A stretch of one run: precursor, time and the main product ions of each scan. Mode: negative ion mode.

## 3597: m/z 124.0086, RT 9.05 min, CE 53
58.0754	3
62.4106	3
75.5112	3
79.9577	100
124.0088	57

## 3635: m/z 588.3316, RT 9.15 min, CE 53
59.0136	4
78.9594	100
80.9636	4
91.9759	4
152.9973	4
168.0440	5
224.0691	4
305.2488	16
529.3104	4
530.3213	59

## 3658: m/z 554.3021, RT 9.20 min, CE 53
78.9594	100
91.9756	2
152.9971	5
168.0447	6
224.0706	6
269.2487	61
279.2328	35
494.3247	39
504.3103	34

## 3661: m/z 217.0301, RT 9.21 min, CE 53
58.0078	43
80.1223	47
89.3086	50
91.9724	100
91.9777	72
100.7447	49
108.8334	47
153.6384	47
209.3991	54

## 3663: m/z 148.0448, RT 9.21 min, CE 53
54.8375	46
91.9732	100
91.9782	55
117.6927	55

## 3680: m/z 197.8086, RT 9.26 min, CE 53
123.8491	4
129.1062	3
157.8253	4
160.8434	42
162.8403	100
167.0307	4
193.8170	4
197.8090	50

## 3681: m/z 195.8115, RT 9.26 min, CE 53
91.9749	5
160.8432	100
169.8128	4
195.8119	33

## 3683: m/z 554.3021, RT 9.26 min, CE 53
78.0270	3
78.9594	100
91.9738	8
215.0084	3
269.2474	7
270.2518	9
279.2331	11
280.2364	36
495.3278	12
505.3144	45

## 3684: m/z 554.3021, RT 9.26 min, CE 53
78.9594	100
80.9638	2
91.9727	5
168.0444	2
224.0699	6
279.2332	41
281.2484	33
504.3103	34
506.3234	27

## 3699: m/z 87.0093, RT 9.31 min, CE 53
51.4456	17
65.6365	18
68.1721	17
73.0370	20
78.1946	18
87.0093	100

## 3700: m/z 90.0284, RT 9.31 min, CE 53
55.1083	3
56.9050	3
63.7083	3
72.0175	6
72.1987	3
73.7350	4
76.5217	4
90.0285	100

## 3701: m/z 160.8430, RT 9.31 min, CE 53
77.9119	2
81.9739	2
91.9756	3
160.8432	100

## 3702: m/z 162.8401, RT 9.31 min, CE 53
52.3164	2
60.5180	2
75.2059	2
91.9738	5
116.8158	2
124.9294	2
162.8403	100

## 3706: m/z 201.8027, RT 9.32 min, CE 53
50.0365	16
91.9750	67
135.8664	20
159.1122	17
164.8375	100
166.8339	49
182.7923	18
201.8026	57

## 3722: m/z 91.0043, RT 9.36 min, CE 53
56.5710	88
61.6042	91
73.7483	90
76.0655	100

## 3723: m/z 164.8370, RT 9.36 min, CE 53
57.0207	2
91.9713	3
91.9762	4
164.8371	100

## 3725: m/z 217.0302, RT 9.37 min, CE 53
72.0361	40
91.9749	100
101.9332	36
121.9659	45
160.0591	41
164.1032	36

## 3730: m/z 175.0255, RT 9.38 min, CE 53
51.7823	30
63.6342	27
80.4626	28
87.0095	100
88.4580	34
91.9749	32
100.5488	30
120.4336	28
122.2411	28
141.1162	29

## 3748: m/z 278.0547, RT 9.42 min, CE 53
60.1523	78
79.1496	91
79.9122	86
80.1745	87
117.5186	100

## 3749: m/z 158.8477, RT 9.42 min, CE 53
76.9580	6
91.9726	10
91.9778	10
158.8478	100

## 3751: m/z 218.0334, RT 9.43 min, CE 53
50.4398	63
56.8475	66
62.7305	68
71.8382	78
91.9746	100
107.2203	81
119.1011	92

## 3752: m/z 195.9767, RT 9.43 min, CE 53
70.9462	4
72.9434	2
91.9739	2
160.8432	100

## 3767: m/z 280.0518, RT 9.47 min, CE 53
69.2372	68
86.3295	79
91.9728	100
128.9577	63
151.1552	81
243.7011	67

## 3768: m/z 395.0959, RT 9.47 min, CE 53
53.9309	3
61.0534	3
86.0799	3
215.0336	100
308.9906	3

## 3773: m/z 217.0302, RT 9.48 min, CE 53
58.7469	73
61.5921	74
61.6521	100
91.9734	94
111.7154	89
117.6139	83

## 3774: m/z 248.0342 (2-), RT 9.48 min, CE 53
59.0135	11
79.9576	78
91.9755	15
93.0354	24
119.0517	44
121.0308	100
172.5262	12
204.5107	11
234.0741	11
321.0438	36

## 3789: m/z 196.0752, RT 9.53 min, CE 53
59.0136	9
146.0833	13
160.8431	100

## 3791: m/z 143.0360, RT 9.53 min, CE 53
69.0346	39
71.0139	100
74.0174	39
85.0300	91
87.0093	50
89.8993	35
135.8863	42

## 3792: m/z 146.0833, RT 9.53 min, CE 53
56.9580	3
59.0138	100
78.0226	4
138.8631	3
146.0836	21

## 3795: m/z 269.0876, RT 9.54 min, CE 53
53.4965	47
80.8495	48
89.0252	100
132.4046	51
132.4473	47
134.4940	51
159.5172	58
161.2386	55
161.5919	56
168.1810	52

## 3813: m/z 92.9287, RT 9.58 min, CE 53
71.9099	19
80.0074	20
85.0935	22
92.9289	100

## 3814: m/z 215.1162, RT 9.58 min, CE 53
59.0136	85
80.0630	67
91.9763	100

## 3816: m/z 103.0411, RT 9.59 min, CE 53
57.0345	51
59.0136	69
59.9240	29
73.0296	55
91.9750	36
103.0413	100

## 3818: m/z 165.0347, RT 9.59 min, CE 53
79.9577	100
80.9655	12
106.9821	12
124.0085	5
165.0349	97

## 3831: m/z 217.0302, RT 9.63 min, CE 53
51.2118	31
70.4103	33
72.6226	35
85.5992	38
89.5492	35
91.9753	46
108.8075	35
129.0587	37
186.7169	40
217.0297	100

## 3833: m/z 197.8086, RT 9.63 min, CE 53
160.8432	33
162.8402	100
197.8087	42

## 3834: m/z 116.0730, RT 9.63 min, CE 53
65.0615	3
67.5073	3
71.5290	4
81.8486	3
88.6290	4
116.0732	100

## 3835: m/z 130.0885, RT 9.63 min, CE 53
53.0747	8
56.9643	8
58.9116	8
59.9224	9
130.0883	100

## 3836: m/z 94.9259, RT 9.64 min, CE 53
63.9467	14
81.6769	18
86.5964	20
91.9769	21
94.9259	100

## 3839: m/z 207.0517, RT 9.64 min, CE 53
53.2698	61
58.6793	53
69.3319	51
71.6775	60
82.6253	51
85.3024	60
87.0094	100
111.7539	60
121.7588	64
154.9195	56

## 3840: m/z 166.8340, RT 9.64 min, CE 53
50.9656	8
81.9535	23
166.8342	100

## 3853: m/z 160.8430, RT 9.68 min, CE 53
59.0137	1
71.0139	1
73.0296	1
85.0301	1
160.8433	100

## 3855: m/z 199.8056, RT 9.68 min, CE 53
98.0193	2
162.8402	100
164.8371	97
199.8056	68

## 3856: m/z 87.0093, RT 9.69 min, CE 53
59.0138	12
59.5845	9
59.7136	11
85.4976	10
87.0094	100

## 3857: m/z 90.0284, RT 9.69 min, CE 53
74.3769	4
81.6923	4
84.8262	4
90.0284	100

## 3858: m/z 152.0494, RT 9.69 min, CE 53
50.5284	86
58.9128	93
67.5427	86
130.5467	93
140.7373	100

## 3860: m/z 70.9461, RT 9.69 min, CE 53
52.9169	100
68.5350	100
69.3965	96

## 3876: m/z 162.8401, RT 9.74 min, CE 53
162.8403	100
162.8684	1

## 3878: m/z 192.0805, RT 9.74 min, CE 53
51.3649	44
55.5872	40
75.4650	50
91.9759	100
116.1645	51
121.5904	48
132.2177	55

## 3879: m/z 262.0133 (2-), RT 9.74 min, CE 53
59.0136	19
79.9577	81
91.9761	28
117.0359	37
183.0462	11
211.0406	18
268.0381	14
269.0455	100
349.0023	57
521.3000	12

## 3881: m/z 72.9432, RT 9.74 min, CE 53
56.0368	87
56.9882	100

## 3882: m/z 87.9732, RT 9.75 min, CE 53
60.1523	81
75.4326	100

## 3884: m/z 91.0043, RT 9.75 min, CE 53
54.5943	95
57.0460	95
63.3782	93
65.3548	100
65.7692	100

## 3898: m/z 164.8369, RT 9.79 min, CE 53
79.9576	7
91.9727	2
124.0926	2
164.8372	100

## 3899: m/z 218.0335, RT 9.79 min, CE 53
88.1241	86
93.9721	86
211.3751	100

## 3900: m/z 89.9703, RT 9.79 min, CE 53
53.6592	79
59.5637	83
72.0171	100
87.2779	97

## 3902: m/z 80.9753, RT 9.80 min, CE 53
50.5065	83
54.7357	100

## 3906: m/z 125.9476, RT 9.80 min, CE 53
50.4768	49
61.8943	61
70.9462	77
72.9433	100
86.6648	77

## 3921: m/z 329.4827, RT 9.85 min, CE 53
64.9586	42
70.9461	65
91.9765	100
92.9862	51
122.8733	51
243.9245	61
279.1017	52

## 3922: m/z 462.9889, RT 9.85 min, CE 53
64.6084	56
70.9462	100
324.0129	62
432.8606	69

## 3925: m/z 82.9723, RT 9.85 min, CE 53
51.3286	71
60.9752	92
66.9591	100
67.7824	86
70.3794	93

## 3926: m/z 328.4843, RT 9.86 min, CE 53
50.6661	65
70.9463	99
87.9733	100
104.4285	88
124.5961	83

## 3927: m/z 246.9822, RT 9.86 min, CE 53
54.0694	36
64.9213	35
66.0684	38
70.9460	100
87.9735	46
91.9775	39
101.0634	42
213.0781	39

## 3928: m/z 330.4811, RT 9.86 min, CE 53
70.9464	98
72.9433	100
171.9803	84
208.1333	69
236.7347	71

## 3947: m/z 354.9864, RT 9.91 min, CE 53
57.2313	61
70.1846	61
70.9461	100
73.5767	61
81.7763	61
85.9893	70
172.3515	65
285.6395	81
322.9991	69

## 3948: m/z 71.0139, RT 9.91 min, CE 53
82.7442	78
105.9495	64
203.6533	86
308.3431	78
702.6481	83
1058.7484	100

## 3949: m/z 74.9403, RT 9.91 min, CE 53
58.2340	100
61.6344	81
65.0582	80
66.5060	95
69.3779	90
72.9666	87

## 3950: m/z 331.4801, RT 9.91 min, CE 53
53.0103	67
55.0771	63
91.9733	100
109.9910	67
303.2361	78

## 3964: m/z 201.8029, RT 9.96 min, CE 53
53.0534	30
79.0222	32
164.8372	100
201.8030	39

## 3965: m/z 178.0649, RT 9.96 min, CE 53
74.8952	53
91.9707	66
91.9756	100
148.0163	53

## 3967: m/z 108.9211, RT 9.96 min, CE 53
59.2147	35
66.0649	42
73.1775	42
80.2271	41
91.9751	100
99.2928	46

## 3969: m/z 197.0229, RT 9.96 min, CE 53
55.7291	72
55.8589	77
63.3695	100
63.8005	75
67.0586	82
68.0053	79
94.9299	94

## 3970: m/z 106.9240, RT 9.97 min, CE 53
55.2595	36
91.9758	100

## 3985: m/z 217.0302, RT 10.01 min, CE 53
61.8507	23
75.8538	28
112.4980	24
142.1448	30
148.5435	28
217.0304	100

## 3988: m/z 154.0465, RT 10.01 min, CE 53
56.9976	69
62.9338	82
91.9734	93
99.1131	87
109.8546	100
141.9892	89

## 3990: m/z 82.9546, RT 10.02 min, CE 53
53.0445	1
66.9592	13
82.9547	100

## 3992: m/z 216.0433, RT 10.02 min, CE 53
79.0235	80
92.1266	100
179.0927	98

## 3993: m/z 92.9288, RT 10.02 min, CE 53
50.3991	21
53.3427	20
59.7918	24
77.8702	21
92.9288	100

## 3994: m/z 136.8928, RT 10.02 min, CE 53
91.9736	8
93.0356	45
95.8809	8
99.9267	63
136.8930	100

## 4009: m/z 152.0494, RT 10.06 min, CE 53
57.9742	86
79.8373	93
87.6559	88
100.6145	97
106.8637	100
132.4724	87

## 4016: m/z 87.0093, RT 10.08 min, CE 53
59.0137	9
72.9933	10
83.9767	8
87.0094	100

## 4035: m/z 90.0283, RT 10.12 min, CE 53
59.0136	10
60.0171	27
72.0173	9
90.0284	100

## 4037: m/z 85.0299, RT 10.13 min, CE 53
55.0187	100
57.0344	62
75.0294	5
85.0300	60

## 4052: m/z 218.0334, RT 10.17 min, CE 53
56.0844	84
62.3632	93
71.3081	89
74.5533	98
90.0423	100
91.9724	98
129.5981	99
139.6774	86
174.7088	91

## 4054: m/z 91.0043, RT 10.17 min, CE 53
52.1874	100
55.3231	99
67.5271	96
73.7989	97

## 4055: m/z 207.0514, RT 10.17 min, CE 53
53.5227	66
54.0875	65
65.6903	75
70.2816	68
73.4973	78
79.2672	100
80.9343	70
81.9733	69
138.0908	75
191.4570	89

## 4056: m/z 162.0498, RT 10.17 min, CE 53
66.3902	51
72.0170	79
77.1678	42
77.5258	42
86.6724	43
91.9750	100
108.6991	50
142.5624	48

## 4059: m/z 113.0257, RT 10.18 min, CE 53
56.0219	13
58.0377	18
72.9352	10
85.0299	22
86.0333	100

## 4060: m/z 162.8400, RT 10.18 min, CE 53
99.7815	14
113.1927	10
121.7317	13
127.2587	13
142.3434	12
143.0275	13
162.8402	100

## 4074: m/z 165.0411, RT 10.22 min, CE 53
54.9443	81
70.2017	81
70.2065	89
102.4732	89
106.7369	81
113.8248	100
118.3443	77
121.1085	78
121.7890	88

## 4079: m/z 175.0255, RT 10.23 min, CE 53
50.6633	20
61.7073	21
63.9855	20
80.2751	25
87.0094	100
88.9057	25
126.2801	25
135.4588	27

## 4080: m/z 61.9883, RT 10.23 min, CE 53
61.9883	100

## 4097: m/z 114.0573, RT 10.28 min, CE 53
62.7361	4
69.4877	4
86.0334	7
91.9756	6
114.0573	100

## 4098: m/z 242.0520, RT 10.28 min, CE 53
61.9882	100
91.9724	17
219.1550	13

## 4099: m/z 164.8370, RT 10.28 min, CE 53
74.0905	6
75.0090	7
103.0094	6
164.8369	100

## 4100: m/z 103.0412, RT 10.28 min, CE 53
57.0344	43
59.0136	90
73.0295	39
103.0411	100

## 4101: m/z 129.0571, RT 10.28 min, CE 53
67.5967	77
68.0156	88
70.1451	74
75.0604	96
129.0573	100

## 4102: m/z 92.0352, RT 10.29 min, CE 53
58.9855	9
66.0208	9
75.9128	11
92.0353	100

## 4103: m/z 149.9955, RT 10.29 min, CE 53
106.0063	99
143.1348	80
149.9957	100

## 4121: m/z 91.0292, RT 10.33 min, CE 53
51.2576	21
53.7774	27
55.3916	22
69.1410	24
91.0294	100

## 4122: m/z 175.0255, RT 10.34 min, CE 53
59.0137	100
71.0140	58
78.0786	32
102.9481	41
107.0482	32

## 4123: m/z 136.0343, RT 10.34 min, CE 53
59.9538	23
67.9868	19
75.0091	100
76.0126	78
136.0345	63

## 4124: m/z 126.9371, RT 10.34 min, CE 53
65.6503	49
78.1393	56
82.9466	100
86.5541	57
93.4853	51
96.1241	62

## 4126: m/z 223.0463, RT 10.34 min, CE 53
59.1476	88
60.6280	72
91.9730	98
113.5612	82
128.7159	82
130.4226	75
138.6758	80
140.4616	98
170.6546	100
183.2055	95

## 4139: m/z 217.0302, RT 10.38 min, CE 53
56.1823	71
62.1931	81
185.4777	100

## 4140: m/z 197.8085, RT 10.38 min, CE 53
63.9623	3
160.8433	39
162.8403	100
197.8088	53

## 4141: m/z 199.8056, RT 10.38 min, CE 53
52.0160	8
91.9739	10
99.8980	9
162.8400	92
164.8369	100
199.8058	64

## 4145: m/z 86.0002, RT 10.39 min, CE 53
57.3242	25
74.7419	31
86.0001	100

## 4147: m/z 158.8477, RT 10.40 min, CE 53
51.4674	17
61.7989	20
62.2939	22
91.9733	48
92.2735	23
150.0983	27
158.8480	100

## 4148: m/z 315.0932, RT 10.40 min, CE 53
61.9999	38
75.0092	67
91.9765	84
135.0311	100
167.8554	43
180.0589	54
223.9553	48
263.1592	46

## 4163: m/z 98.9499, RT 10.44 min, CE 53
71.0139	5
82.9545	13
86.0704	4
98.9501	100

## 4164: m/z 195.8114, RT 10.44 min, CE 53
51.8998	7
78.9017	9
160.8431	100
195.8116	45

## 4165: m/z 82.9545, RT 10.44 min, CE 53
57.0953	4
57.1246	3
66.9592	14
82.9547	100

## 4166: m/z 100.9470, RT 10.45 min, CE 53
55.0188	45
59.0136	75
71.0140	50
73.0295	100
100.9473	65

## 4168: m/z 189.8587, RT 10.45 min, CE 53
50.3459	12
61.9882	100
115.7299	16
143.8661	90
161.8768	58

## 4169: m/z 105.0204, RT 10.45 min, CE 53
53.4568	52
63.0835	52
69.6238	58
72.9932	76
74.1414	58
82.3850	52
83.4283	51
94.7921	85
105.0210	100

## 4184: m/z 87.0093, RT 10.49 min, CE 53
59.0137	12
72.9931	11
85.0965	10
87.0094	100

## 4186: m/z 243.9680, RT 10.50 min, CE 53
57.6212	49
97.7138	59
99.9272	100
151.6434	59
182.4217	60

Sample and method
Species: Rattus norvegicus
Instrument: Thermo Q Exactive Orbitrap
Preparation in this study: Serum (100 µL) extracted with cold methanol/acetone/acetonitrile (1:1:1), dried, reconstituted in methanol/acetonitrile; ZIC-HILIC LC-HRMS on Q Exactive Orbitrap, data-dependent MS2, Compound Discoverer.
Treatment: fluoxetine
Health: control (group housed)
Material: serum
Dose: 15 mg/kg/day
Time: 3 weeks treatment
Data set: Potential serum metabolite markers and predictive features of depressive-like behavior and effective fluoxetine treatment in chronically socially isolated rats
